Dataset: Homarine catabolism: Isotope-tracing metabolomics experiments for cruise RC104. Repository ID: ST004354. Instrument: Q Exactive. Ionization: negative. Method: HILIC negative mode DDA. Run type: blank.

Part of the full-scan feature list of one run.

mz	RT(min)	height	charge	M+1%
125.8982	17.37	1.5e4	-	-
132.8665	17.38	1.1e4	-	-
61.1149	17.41	3.1e4	-	-
158.0461	17.41	1.6e4	-	-
184.0619	17.41	1.6e4	-	-
271.9002	17.41	1.5e4	-	-
162.0774	17.41	1.5e4	-	-
117.0445	17.41	1.3e4	-	-
147.0552	17.41	1.0e4	-	-
61.0171	17.43	5.9e4	-	-
227.0572	17.43	1.2e4	-	-
274.9443	17.46	1.6e4	-	-
206.1622	17.46	1.3e4	-	-
159.0665	17.48	6.4e4	-	-
161.0458	17.48	3.6e4	-	-
94.0033	17.48	3.3e4	-	-
253.9021	17.48	2.1e4	-	-
135.0187	17.48	1.6e4	-	-
191.0931	17.48	1.5e4	-	-
156.0556	17.48	1.5e4	-	-
179.0564	17.48	1.3e4	-	-
129.0293	17.48	1.3e4	-	-
126.0183	17.48	1.3e4	-	-
203.0930	17.48	1.2e4	-	-
199.0729	17.48	1.1e4	-	-
232.9641	17.48	1.1e4	-	-
119.0350	17.48	1.0e4	-	-
106.0478	17.48	1.0e4	-	-
133.0507	17.50	7.2e4	-	-
111.0550	17.50	7.1e4	-	-
66.0084	17.50	6.8e4	-	-
157.0509	17.50	6.5e4	-	-
162.0662	17.50	5.5e4	-	-
152.0454	17.50	3.5e4	-	-
189.0772	17.50	3.4e4	-	-
110.0428	17.50	3.2e4	-	-
76.9867	17.50	3.0e4	-	-
119.0238	17.50	2.9e4	-	-
166.0611	17.50	2.7e4	-	-
146.0348	17.50	2.5e4	-	-
139.0501	17.50	2.5e4	-	-
69.0081	17.50	2.2e4	-	-
176.0456	17.50	1.6e4	-	-
200.0932	17.50	1.5e4	-	-
128.0340	17.50	1.4e4	-	-
228.0882	17.50	1.4e4	-	-
229.9150	17.50	1.3e4	-	-
188.0569	17.50	1.3e4	-	-
153.0294	17.50	1.1e4	-	-
176.0820	17.50	1.0e4	-	-
125.0344	17.52	6.4e4	-	-
121.0394	17.52	5.9e4	-	-
93.0081	17.52	5.1e4	-	-
138.0661	17.52	5.0e4	-	-
65.9972	17.52	4.9e4	-	-
149.0457	17.52	4.8e4	-	-
98.0346	17.52	3.3e4	-	-
164.0454	17.52	3.0e4	-	-
121.0281	17.52	2.6e4	-	-
76.0026	17.52	2.3e4	-	-
137.0457	17.52	2.2e4	-	-
126.0296	17.52	2.1e4	-	-
205.0725	17.52	2.0e4	-	-
132.0191	17.52	1.6e4	-	-
141.0657	17.52	1.4e4	-	-
109.0030	17.52	1.2e4	-	-
135.0346	17.52	1.1e4	-	-
148.0617	17.52	1.1e4	-	-
269.9014	17.54	1.7e4	-	-
85.0393	17.54	1.5e4	-	-
273.9247	17.54	1.5e4	-	-
191.0565	17.54	1.3e4	-	-
230.9540	17.54	1.1e4	-	-
171.0190	17.54	1.0e4	-	-
157.0106	17.56	1.3e4	-	-
125.0707	17.58	1.7e4	-	-
158.0159	17.58	1.2e4	-	-
131.9966	17.58	1.1e4	-	-
180.9571	17.60	3.8e4	-	-
298.9029	17.60	1.3e4	-	-
262.4132	17.60	1.2e4	-	-
318.8858	17.60	1.2e4	-	-
72.0077	17.60	1.1e4	-	-
257.9211	17.60	1.0e4	-	-
212.0169	17.62	3.4e4	-	-
222.9141	17.62	1.5e4	-	-
306.8995	17.67	1.2e4	-	-
212.3614	17.67	1.1e4	-	-
174.0662	17.69	1.7e4	-	-
258.9105	17.69	1.7e4	-	-
242.9214	17.69	1.5e4	-	-
115.0288	17.69	1.1e4	-	-
121.0281	17.71	3.2e4	-	-
157.0105	17.71	1.7e4	-	-
156.9384	17.71	1.6e4	-	-
356.8935	17.71	1.5e4	-	-
322.9179	17.71	1.4e4	-	-
63.9912	17.71	1.2e4	-	-
212.2361	17.73	5.2e4	-	-
177.0772	17.73	3.3e4	-	-
212.1321	17.73	3.1e4	-	-
267.9022	17.73	1.3e4	-	-
114.9004	17.73	1.1e4	-	-
99.0186	17.75	7.6e4	-	-
97.0394	17.75	7.3e4	-	-
134.0711	17.75	4.4e4	-	-
146.0711	17.75	3.6e4	-	-
144.0555	17.75	3.6e4	-	-
123.0187	17.75	3.2e4	-	-
133.0395	17.75	3.0e4	-	-
69.0081	17.75	3.0e4	-	-
104.0240	17.75	2.2e4	-	-
179.0565	17.75	2.1e4	-	-
94.0397	17.75	2.0e4	-	-
135.0664	17.75	2.0e4	-	-
154.0611	17.75	1.8e4	-	-
296.8970	17.75	1.5e4	-	-
183.0667	17.75	1.5e4	-	-
141.0293	17.75	1.4e4	-	-
200.0932	17.75	1.4e4	-	-
338.8956	17.75	1.1e4	-	-
212.8742	17.77	4.8e4	-	-
211.2781	17.77	4.5e4	-	-
212.0186	17.77	2.5e4	-	-
205.0725	17.77	1.3e4	-	-
266.9198	17.77	1.2e4	-	-
178.0612	17.79	1.9e4	-	-
232.9236	17.79	1.7e4	-	-
115.0136	17.81	1.6e4	-	-
228.9331	17.81	1.5e4	-	-
125.8986	17.83	1.5e4	-	-
198.9553	17.85	3.6e4	-	-
121.0281	17.85	2.3e4	-	-
274.9215	17.85	1.5e4	-	-
161.0822	17.85	1.5e4	-	-
203.9281	17.85	1.3e4	-	-
300.9235	17.85	1.3e4	-	-
273.9246	17.85	1.1e4	-	-
319.8847	17.85	1.1e4	-	-
212.0254	17.88	1.7e4	-	-
230.9541	17.88	1.2e4	-	-
274.9443	17.88	1.1e4	-	-
137.0538	17.88	1.1e4	-	-
107.0366	17.90	1.6e4	-	-
61.0025	17.90	1.4e4	-	-
194.9691	17.90	1.3e4	-	-
211.0664	17.90	1.3e4	-	-
200.9529	17.90	1.2e4	-	-
241.9227	17.94	2.8e4	-	-
131.0351	17.97	6.9e4	-	-
208.9491	17.97	4.1e4	-	-
211.2786	17.97	4.1e4	-	-
254.9124	17.97	1.8e4	-	-
206.1622	17.97	1.7e4	-	-
123.0299	17.97	1.3e4	-	-
61.0360	17.99	3.3e4	-	-
174.0775	17.99	1.3e4	-	-
172.9161	18.01	1.1e4	-	-
222.9141	18.03	1.4e4	-	-
304.8861	18.03	1.3e4	-	-
262.4134	18.05	1.6e4	-	-
165.0182	18.07	1.8e4	-	-
125.8987	18.07	1.6e4	-	-
154.0863	18.07	1.2e4	-	-
212.9273	18.07	1.1e4	-	-
134.9596	18.09	2.8e4	-	-
275.4092	18.09	1.1e4	-	-
143.0702	18.11	1.2e4	-	-
211.2787	18.13	4.6e4	-	-
212.8742	18.13	4.6e4	-	-
201.0772	18.13	1.9e4	-	-
61.0015	18.13	1.8e4	-	-
108.0383	18.13	1.4e4	-	-
298.9028	18.13	1.1e4	-	-
61.0361	18.15	3.1e4	-	-
115.0499	18.15	1.8e4	-	-
61.0255	18.15	1.7e4	-	-
265.9096	18.15	1.2e4	-	-
212.1322	18.17	3.2e4	-	-
221.1539	18.19	1.2e4	-	-
212.1090	18.19	1.1e4	-	-
121.0282	18.21	3.3e4	-	-
264.9102	18.21	1.2e4	-	-
61.0081	18.21	1.1e4	-	-
267.9020	18.21	1.1e4	-	-
66.0084	18.23	4.4e4	-	-
84.0190	18.23	3.2e4	-	-
94.0033	18.23	2.3e4	-	-
76.0026	18.23	2.3e4	-	-
129.0293	18.23	1.6e4	-	-
89.0129	18.23	1.5e4	-	-
232.9642	18.23	1.5e4	-	-
185.0824	18.23	1.2e4	-	-
220.9439	18.26	1.6e4	-	-
232.9236	18.26	1.5e4	-	-
253.9022	18.26	1.5e4	-	-
327.8743	18.26	1.1e4	-	-
92.9585	18.28	1.3e4	-	-
340.9160	18.28	1.2e4	-	-
117.0908	18.30	1.5e4	-	-
